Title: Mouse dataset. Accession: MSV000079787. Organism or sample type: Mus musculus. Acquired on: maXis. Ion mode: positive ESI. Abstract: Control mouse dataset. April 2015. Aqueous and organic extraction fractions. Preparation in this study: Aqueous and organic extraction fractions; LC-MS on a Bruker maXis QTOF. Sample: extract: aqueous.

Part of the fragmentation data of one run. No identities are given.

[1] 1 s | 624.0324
# Ion m/z	Abundance
289.9436	1
291.9371	1
331.9533	1
351.9590	1
353.9509	1
393.9717	3
413.9774	4
415.9695	2
455.9876	3
457.9887	1
475.9919	3
477.9862	5
540.0049	13
541.0068	2
558.0149	5
559.0208	1
622.0283	100
624.0305	3

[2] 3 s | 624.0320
# Ion m/z	Abundance
290.9268	1
331.9521	2
393.9706	3
413.9751	2
415.9726	2
455.9839	3
457.9849	1
475.9920	3
477.9873	5
540.0053	12
541.0071	2
558.0162	4
622.0292	100
624.0323	2

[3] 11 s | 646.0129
# Ion m/z	Abundance
137.9687	10
168.0070	8
235.0952	7
258.9456	8
291.0039	8
291.1601	8
296.9585	9
302.9872	8
318.0703	9
374.8762	7
377.9923	6
378.8557	7
387.1909	7
411.8923	9
419.9735	8
421.2348	7
426.8947	9
427.4458	9
429.5181	9
440.8522	9
445.0199	7
450.1821	10
463.4791	9
478.7927	9
483.1530	7
487.4629	8
491.8978	9
498.0613	9
507.0021	7
508.8590	7
521.8528	11
525.9252	9
602.0147	7
622.0191	11
644.0085	100
646.0092	9

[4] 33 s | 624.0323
# Ion m/z	Abundance
289.9441	1
331.9521	2
351.9609	1
353.9559	1
373.9613	1
393.9684	3
413.9767	2
415.9712	2
455.9879	3
475.9934	3
477.9861	6
540.0040	11
541.0101	2
558.0161	5
622.0286	100
624.0308	3

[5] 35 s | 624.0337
# Ion m/z	Abundance
289.9427	1
331.9520	2
351.9602	1
353.9507	1
393.9699	3
413.9766	2
415.9712	2
455.9862	2
457.9831	1
475.9933	4
477.9879	5
540.0057	14
541.0070	2
558.0164	5
622.0286	100
624.0294	3

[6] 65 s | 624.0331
# Ion m/z	Abundance
269.9370	1
331.9538	1
351.9603	1
393.9694	2
413.9775	2
415.9713	2
455.9859	3
475.9919	3
477.9887	5
540.0070	10
541.0056	2
558.0155	3
622.0288	100
624.0339	4

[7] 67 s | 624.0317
# Ion m/z	Abundance
289.9467	1
331.9568	2
351.9590	1
353.9501	1
393.9694	3
413.9765	3
415.9705	1
455.9841	2
457.9838	1
475.9932	3
477.9884	4
478.9869	1
540.0062	12
541.0093	2
558.0125	4
622.0284	100
624.0338	2

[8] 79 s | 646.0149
# Ion m/z	Abundance
130.0781	8
179.1124	8
188.0128	8
231.0845	9
241.0897	8
269.1552	11
333.9428	9
338.9575	9
341.1081	9
356.3639	12
376.0448	10
386.9171	15
387.2538	12
401.1227	11
415.3816	9
425.4240	13
425.9126	8
432.4476	8
439.4495	10
440.5182	11
442.2158	11
443.1580	10
453.3507	10
461.9125	16
461.9809	9
474.9596	9
476.9612	16
479.9302	11
480.7851	10
507.9035	8
524.9036	9
534.9461	9
538.0993	10
541.2988	13
557.5701	9
644.0041	100

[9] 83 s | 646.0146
# Ion m/z	Abundance
140.9939	8
175.0708	9
186.9255	10
256.9480	10
259.0387	8
321.9012	12
367.9380	11
382.8175	11
384.9153	8
392.7918	7
395.9062	11
401.3859	11
411.3717	8
418.9548	9
419.4845	8
424.1361	12
435.8440	7
439.9796	9
452.8720	9
455.9266	13
470.2135	8
473.4774	10
478.0007	12
505.9006	8
528.8644	8
539.7904	7
541.5211	9
546.3996	8
547.9080	8
552.8338	7
575.3945	11
582.9958	8
589.2306	9
637.2949	11
643.4291	8
644.0130	100

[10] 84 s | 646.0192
# Ion m/z	Abundance
168.9784	8
231.0573	8
240.0094	8
248.1681	9
258.9874	10
268.0917	7
304.9861	8
335.1938	8
348.9489	8
351.9854	8
385.4152	8
385.8451	8
387.6889	11
393.9878	9
399.7089	10
401.2741	8
417.7823	9
418.8976	8
432.2572	8
437.3076	9
441.8643	8
445.4568	8
452.4189	7
455.1488	8
471.5219	8
482.3967	7
483.5032	9
500.8191	11
507.9842	9
519.4235	9
531.6691	9
541.0395	9
559.4326	9
616.1008	7
644.0123	100
644.0877	10

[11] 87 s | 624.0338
# Ion m/z	Abundance
331.9500	2
351.9597	2
353.9579	1
393.9703	3
413.9751	3
415.9723	2
455.9877	4
457.9789	1
475.9928	3
477.9898	5
540.0043	14
541.0059	2
558.0151	5
622.0284	100
624.0349	3

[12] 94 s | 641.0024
# Ion m/z	Abundance
152.0620	44
177.9954	50
230.9605	43
273.0941	67
286.9206	45
349.2240	62
358.9907	42
404.9584	54
416.0511	47
432.8036	40
433.9388	47
436.8832	47
441.8810	59
443.0490	44
443.9543	40
450.9807	53
453.4651	47
455.9818	51
467.8686	54
469.5749	48
476.8640	56
477.9919	45
479.9999	40
481.9772	45
491.4081	58
493.6519	49
518.6074	51
521.8712	48
524.2198	42
527.8213	53
539.9811	42
554.0182	41
576.7988	54
593.7708	49
602.0167	100
622.0182	72

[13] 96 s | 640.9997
# Ion m/z	Abundance
123.9905	76
135.0020	70
239.0053	80
270.1847	99
292.8676	91
301.3441	90
301.8799	81
306.9810	76
309.9802	86
311.9420	77
320.3783	80
334.9572	73
350.9855	96
351.1459	73
365.8604	84
368.8472	81
379.1543	84
403.9698	83
440.9194	83
441.9230	83
442.0820	76
455.1875	80
459.9727	84
463.8823	89
468.9930	74
488.9187	90
497.0007	77
514.8615	73
519.9953	84
533.8696	77
535.5402	100
554.1027	77
576.4883	80
582.0208	89
602.0240	83
603.0377	93

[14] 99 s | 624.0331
# Ion m/z	Abundance
269.9368	1
291.9373	1
331.9535	1
353.9601	1
393.9705	3
413.9751	2
415.9743	2
455.9849	2
475.9915	2
477.9903	5
540.0037	11
541.0068	2
558.0151	3
622.0287	100
624.0309	3

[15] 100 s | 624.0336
# Ion m/z	Abundance
269.9362	1
331.9536	1
351.9589	1
393.9712	2
413.9765	2
415.9708	2
455.9855	2
457.9823	1
475.9915	3
477.9892	5
540.0039	11
541.0037	2
558.0166	5
622.0292	100
624.0317	3

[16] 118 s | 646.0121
# Ion m/z	Abundance
244.1587	8
248.9274	7
283.9850	8
286.9508	11
302.9561	11
305.9007	8
329.8552	8
343.1897	8
353.7948	10
372.3910	9
387.2340	8
395.0708	7
395.4071	8
409.8994	9
411.8519	8
424.8206	7
425.9248	8
437.9695	8
445.0829	9
452.3294	8
465.4393	8
477.4915	10
479.9169	10
481.1515	8
485.1675	11
491.4741	8
492.9843	9
515.2225	8
515.8868	8
518.7521	13
527.8120	9
542.3223	8
543.2033	8
622.0510	14
644.0100	100
646.0193	13

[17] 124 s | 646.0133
# Ion m/z	Abundance
95.0794	8
131.0104	10
245.0738	9
313.1733	8
316.9568	7
337.1058	10
346.0623	8
363.9289	8
374.9224	12
386.0053	8
394.4187	11
394.9284	9
402.9182	8
416.2499	8
419.4068	8
423.4271	7
434.2289	11
438.0695	9
439.9126	8
440.9359	7
447.0164	8
451.0102	11
465.8731	8
481.1777	8
491.3903	8
494.4170	9
505.9764	11
520.4988	9
524.8624	11
536.4706	8
537.1346	8
545.2322	9
549.4368	8
631.3647	8
644.0096	100
644.1913	9

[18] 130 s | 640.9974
# Ion m/z	Abundance
120.0749	41
220.9479	40
254.9324	35
259.0802	42
274.9720	36
302.9353	47
307.9964	53
310.9373	53
321.9760	52
328.0288	35
334.4072	39
334.9752	38
360.3763	45
365.2323	43
375.7746	38
393.9522	45
396.4844	35
408.9571	33
411.0002	58
429.6501	36
437.1536	57
438.8279	52
449.0006	45
456.9809	43
469.4583	55
470.9083	48
490.0149	48
500.8235	36
519.9678	43
523.8734	35
528.9557	49
543.3704	36
550.1274	35
596.1688	38
602.0156	100
622.0156	38

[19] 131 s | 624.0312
# Ion m/z	Abundance
289.9399	1
331.9511	1
351.9622	1
393.9696	3
413.9727	2
415.9730	1
455.9861	2
475.9936	3
477.9887	4
478.9845	1
540.0048	12
541.0063	2
558.0134	4
622.0288	100
624.0328	2

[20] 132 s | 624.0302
# Ion m/z	Abundance
269.9366	2
289.9453	1
331.9525	2
351.9573	1
353.9504	1
393.9693	4
413.9749	2
415.9690	1
455.9862	3
457.9830	1
475.9923	4
477.9904	5
478.9863	1
540.0042	15
541.0081	3
558.0153	4
622.0283	100
624.0346	3

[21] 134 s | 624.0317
# Ion m/z	Abundance
287.9497	1
289.9420	1
291.9381	1
311.9491	1
331.9516	2
373.9629	1
393.9671	3
411.9794	1
413.9724	3
415.9723	2
455.9855	4
475.9908	3
477.9891	5
540.0040	16
541.0060	2
558.0132	5
622.0281	100
624.0314	3

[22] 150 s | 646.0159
# Ion m/z	Abundance
187.0669	12
217.0777	12
291.9349	8
307.2249	9
312.0508	9
312.8423	12
313.2014	10
320.3958	9
364.9737	11
378.0000	11
382.9312	8
387.2458	8
390.8376	15
392.0740	8
396.9084	12
405.9039	13
412.4499	11
426.9029	13
438.4902	9
442.1904	8
444.8310	9
447.8120	13
448.5240	9
452.7701	8
454.5335	9
463.8648	13
471.1890	10
473.1177	9
518.0135	9
524.5112	11
532.0544	9
588.5058	10
602.0288	9
612.9184	9
639.9752	8
644.0112	100

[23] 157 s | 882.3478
# Ion m/z	Abundance
126.0623	13
135.0042	12
166.0803	12
207.1106	19
227.0997	15
235.1043	24
284.1194	12
303.1535	13
316.8859	11
343.1657	13
359.1230	12
371.1555	17
399.1479	21
407.1522	30
411.4118	10
426.0850	11
476.1953	100
477.1969	17
524.2014	14
531.6000	12
543.2172	12
543.9318	12
544.2196	14
587.3959	12
595.4739	11
633.2471	34
635.8032	13
636.5160	14
650.9727	10
651.1099	11
655.0006	12
690.2559	17
777.2885	25
778.3066	12
865.3820	11
882.3467	48

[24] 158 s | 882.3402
# Ion m/z	Abundance
204.0827	13
207.1113	14
219.1234	14
227.1012	38
284.1212	15
324.1236	14
371.1794	20
376.9598	14
404.1375	14
407.1571	21
461.4803	13
471.4482	14
476.1961	100
477.1976	17
478.1987	16
484.3435	14
519.3777	17
521.9208	13
540.0813	14
567.4965	15
591.2230	14
633.2557	23
660.7944	13
668.6400	14
680.6534	14
682.8307	13
690.2785	16
691.2583	15
703.7970	16
706.8362	13
714.2603	13
777.3033	24
779.3227	16
843.3405	14
846.2965	13
882.3440	71

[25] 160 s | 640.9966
# Ion m/z	Abundance
110.0760	68
129.1015	63
135.0296	65
135.1129	66
147.0724	67
159.0867	71
187.1458	68
240.1418	65
250.1220	72
250.9379	66
257.9473	80
292.8605	91
303.0322	100
311.9453	67
357.3863	77
369.2487	65
393.9560	73
423.4556	82
435.5321	66
438.2277	71
443.0110	72
450.9847	85
452.9522	70
469.4496	73
476.3700	76
477.9916	74
482.5276	87
485.5094	73
498.3722	74
509.0027	68
513.1826	65
528.2921	74
539.7900	70
559.7807	79
572.0333	76
602.0312	99

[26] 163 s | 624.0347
# Ion m/z	Abundance
290.9279	1
331.9537	2
351.9586	2
353.9514	1
371.9625	1
393.9710	3
413.9763	2
415.9733	2
455.9869	3
457.9838	1
475.9939	3
477.9889	5
540.0049	11
541.0095	2
558.0195	5
622.0283	100
624.0347	2

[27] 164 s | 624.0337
# Ion m/z	Abundance
269.9389	1
331.9512	2
351.9614	1
393.9686	3
395.9691	1
413.9757	2
415.9709	2
455.9859	3
457.9820	1
475.9917	3
477.9881	5
478.9875	1
540.0060	12
541.0114	2
558.0150	4
622.0292	100
624.0339	3

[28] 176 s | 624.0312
# Ion m/z	Abundance
125.9900	1
289.9438	1
331.9531	1
351.9549	2
393.9703	3
413.9731	3
415.9708	1
455.9871	3
475.9929	3
477.9894	5
540.0037	13
541.0055	1
558.0162	5
622.0287	100
624.0334	4

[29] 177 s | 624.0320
# Ion m/z	Abundance
289.9457	1
331.9529	2
351.9622	1
393.9701	3
413.9769	2
415.9697	2
455.9879	3
475.9923	3
477.9897	5
540.0048	11
541.0052	2
558.0174	4
622.0288	100
624.0299	3

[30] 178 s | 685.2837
# Ion m/z	Abundance
131.0019	9
165.9368	9
181.0861	9
183.1507	15
198.0857	9
204.1056	10
213.1066	10
243.9473	10
251.1429	12
252.0995	10
307.1482	9
314.1038	11
329.3096	11
379.6890	9
397.3686	9
448.1575	10
457.9003	12
467.8426	9
485.1719	9
486.9314	9
500.8234	9
518.4938	10
522.2029	10
522.8675	10
527.6291	9
539.9976	13
554.1726	9
556.9309	10
607.0887	9
622.0280	100
622.1074	9
623.0225	40
623.1013	11
631.7698	9
637.8574	9
643.9949	13

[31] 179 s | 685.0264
# Ion m/z	Abundance
101.0746	6
110.0705	7
149.0121	6
161.2049	6
185.0846	6
266.1465	6
279.1757	6
280.0878	6
301.9696	7
311.9910	6
342.9888	6
346.1215	6
422.1993	6
459.2182	7
467.1411	6
508.3429	9
510.9893	6
511.7679	6
513.5433	6
514.8160	6
517.7282	6
519.0468	6
524.4201	7
525.3461	6
531.8799	6
537.2822	6
539.9959	15
558.0352	6
572.7238	6
612.6968	6
619.9747	7
622.0275	100
623.0317	21
623.1125	9
663.2474	6
673.6465	7

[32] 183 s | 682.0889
# Ion m/z	Abundance
167.0821	10
181.1009	7
197.0646	7
199.0673	9
213.0794	12
261.9938	8
269.9327	8
289.2242	8
311.0426	8
330.9839	8
352.9380	7
358.1355	7
379.2160	7
407.7103	7
422.9521	8
424.2219	7
432.3978	9
439.6997	8
441.8139	8
450.8495	8
456.0071	8
475.5277	8
485.5446	8
488.1838	7
540.0092	23
558.9806	8
574.9121	8
588.8825	7
607.0446	7
614.2890	8
619.2663	8
622.0297	100
623.0266	16
635.4971	8
644.0195	8
667.7861	8

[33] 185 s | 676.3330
# Ion m/z	Abundance
107.0492	24
129.1015	77
140.0693	34
172.1091	25
183.1478	25
185.0927	35
187.0715	29
187.1450	27
197.1654	23
202.1104	25
203.1023	82
204.1032	24
213.0872	23
216.1363	42
217.0800	31
230.1133	27
231.0955	100
235.0921	26
240.1339	64
258.1051	29
266.1513	24
285.1643	33
313.1873	35
369.1407	24
416.1919	39
442.1891	33
442.2321	31
448.2167	23
456.2195	43
457.2399	29
464.7132	24
507.2659	26
507.7556	29
521.2581	25
619.3072	23
628.3545	26

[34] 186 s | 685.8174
# Ion m/z	Abundance
110.0392	14
152.0547	13
175.1208	12
198.1232	13
205.0983	24
207.0643	13
224.1029	13
230.1144	19
231.0970	18
244.1122	13
274.9787	13
275.7317	15
282.1134	13
287.1196	13
315.8630	12
327.9929	13
340.6598	13
380.1470	14
424.1771	13
427.2404	13
447.7117	12
450.2162	15
453.8255	14
466.7372	13
487.3270	12
503.7095	14
518.2585	12
532.3899	16
545.7904	14
553.4751	12
591.7991	13
622.0303	100
623.0231	28
630.2907	14
642.2685	12
668.3318	12

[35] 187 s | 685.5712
# Ion m/z	Abundance
98.0206	11
129.0962	18
157.0950	10
203.1003	21
204.1042	11
213.0872	17
216.1434	11
227.0662	12
249.9396	11
290.9192	11
298.9925	12
302.1219	12
306.1376	11
332.1583	11
376.2185	12
377.0142	15
406.4215	11
432.4352	12
457.6961	10
474.5433	13
489.7023	12
505.6722	10
510.1306	11
511.2505	11
529.9496	10
556.3066	12
568.2233	10
569.9269	10
570.4647	10
602.0298	16
622.0320	100
623.0405	24
624.0427	21
639.2362	11
639.9604	11
641.2701	12

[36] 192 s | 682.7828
# Ion m/z	Abundance
56.9842	9
110.0998	8
155.1107	9
178.0512	8
183.1471	18
184.1442	10
188.1275	9
213.0873	26
310.0748	8
355.0465	8
465.1841	9
467.1716	10
467.6535	8
469.1568	8
472.8409	10
477.9963	9
489.6584	8
509.1603	9
511.2147	10
530.1651	9
533.8605	9
540.0125	9
541.9103	12
547.2234	9
550.7255	9
558.0144	12
570.9681	13
583.5294	8
593.2134	8
622.0245	100
623.0262	20
630.9352	9
635.2769	9
642.9446	11
650.2527	10
669.7527	9

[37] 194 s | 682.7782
# Ion m/z	Abundance
149.0146	9
156.0804	8
195.1055	8
198.0914	14
205.1106	8
210.1002	8
213.0812	20
259.1572	8
300.1844	9
301.9594	8
314.1604	10
336.0982	8
343.2065	8
403.9258	9
457.9748	8
477.9932	11
479.3505	12
494.7492	9
538.2240	8
540.0145	15
551.9216	8
570.2643	9
573.8151	9
576.3927	10
584.6163	9
585.4732	8
598.2506	8
600.2822	8
607.4912	9
613.5743	8
622.0302	100
623.0363	18
640.9279	8
657.0094	8
668.1053	8
669.3406	8

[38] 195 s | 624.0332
# Ion m/z	Abundance
331.9536	1
353.9534	1
373.9620	1
393.9700	2
413.9762	2
415.9721	2
455.9872	2
457.9786	1
475.9904	3
477.9877	5
478.9850	1
540.0051	12
541.0091	2
558.0181	4
622.0284	100
624.0303	3

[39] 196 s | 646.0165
# Ion m/z	Abundance
116.0720	11
134.0993	10
136.0516	11
136.0748	19
160.1153	13
203.1077	10
205.1277	20
212.0056	11
240.0926	10
250.1191	10
266.1402	10
284.1166	13
312.9869	11
354.1883	11
374.1216	10
381.9889	10
382.4127	10
397.1745	10
413.1603	10
414.1632	18
419.9584	11
422.8461	10
443.1372	12
447.7998	15
457.0451	10
468.7776	10
480.3752	10
480.9817	10
516.2263	10
519.1334	12
541.7344	10
614.7780	13
622.0192	12
624.9705	10
630.2156	13
644.0089	100

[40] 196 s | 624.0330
# Ion m/z	Abundance
269.9367	1
287.9482	1
289.9442	1
331.9561	1
351.9582	2
353.9575	1
393.9701	3
413.9763	2
415.9726	2
455.9864	2
457.9816	1
475.9927	2
477.9891	5
540.0049	14
541.0063	2
558.0158	5
559.0178	1
622.0287	100
624.0294	3
